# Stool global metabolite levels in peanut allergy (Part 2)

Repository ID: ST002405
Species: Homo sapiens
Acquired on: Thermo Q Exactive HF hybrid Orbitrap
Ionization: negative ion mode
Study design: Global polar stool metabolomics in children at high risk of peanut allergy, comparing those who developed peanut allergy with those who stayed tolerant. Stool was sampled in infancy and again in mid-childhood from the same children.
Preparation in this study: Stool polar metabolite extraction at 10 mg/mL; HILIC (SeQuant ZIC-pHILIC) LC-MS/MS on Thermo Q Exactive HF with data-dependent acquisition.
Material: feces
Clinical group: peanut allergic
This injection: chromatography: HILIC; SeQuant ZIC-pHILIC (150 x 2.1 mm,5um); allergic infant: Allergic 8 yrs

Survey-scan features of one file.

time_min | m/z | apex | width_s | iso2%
6.24 | 259.0914 | 4.9e4 | 30 | -
6.24 | 226.1087 | 4.6e4 | 13 | -
6.26 | 151.7547 | 8.6e4 | 21 | -
6.26 | 141.0548 | 7.2e4 | 15 | -
6.26 | 110.9567 | 5.1e4 | 11 | -
6.26 | 127.0393 | 4.4e4 | 21 | -
6.26 | 226.1080 | 4.4e4 | 34 | -
6.29 | 125.0349 | 1.4e5 | 12 | -
6.29 | 130.0502 | 1.1e5 | 15 | -
6.29 | 139.0062 | 9.4e4 | 11 | -
6.29 | 349.1653 | 6.9e4 | 33 | -
6.29 | 129.0549 | 5.9e4 | 10 | -
6.29 | 255.0983 | 4.4e4 | 43 | -
6.29 | 228.1318 | 4.3e4 | 22 | -
6.31 | 281.0988 | 1.3e5 | 23 | -
6.31 | 177.0399 | 1.2e5 | 19 | -
6.31 | 71.0128 | 6.5e4 | 22 | -
6.31 | 294.0444 | 4.7e4 | 14 | -
6.31 | 113.5615 | 4.6e4 | 26 | -
6.33 | 129.0185 | 1.8e5 | 7 | -
6.33 | 227.0557 | 1.5e5 | 19 | -
6.33 | 124.0067 | 1.4e5 | 12 | -
6.33 | 139.0064 | 1.2e5 | 8 | -
6.33 | 174.0788 | 9.8e4 | 12 | -
6.33 | 228.1363 | 8.7e4 | 42 | -
6.33 | 130.0867 | 6.9e4 | 21 | -
6.33 | 185.0451 | 6.7e4 | 33 | -
6.33 | 116.0709 | 5.9e4 | 22 | -
6.33 | 258.6565 | 5.5e4 | 17 | -
6.33 | 183.0663 | 5.4e4 | 26 | -
6.33 | 134.0460 | 5.3e4 | 15 | -
6.33 | 136.4072 | 4.2e4 | 39 | -
6.33 | 315.1814 | 4.2e4 | 51 | -
6.33 | 149.7511 | 4.1e4 | 37 | -
6.36 | 258.1460 | 1.1e5 | 41 | -
6.36 | 355.1031 | 8.2e4 | 25 | -
6.36 | 137.0789 | 7.2e4 | 21 | -
6.36 | 147.0657 | 6.6e4 | 18 | -
6.36 | 437.2143 | 5.5e4 | 15 | -
6.36 | 289.0928 | 4.6e4 | 80 | -
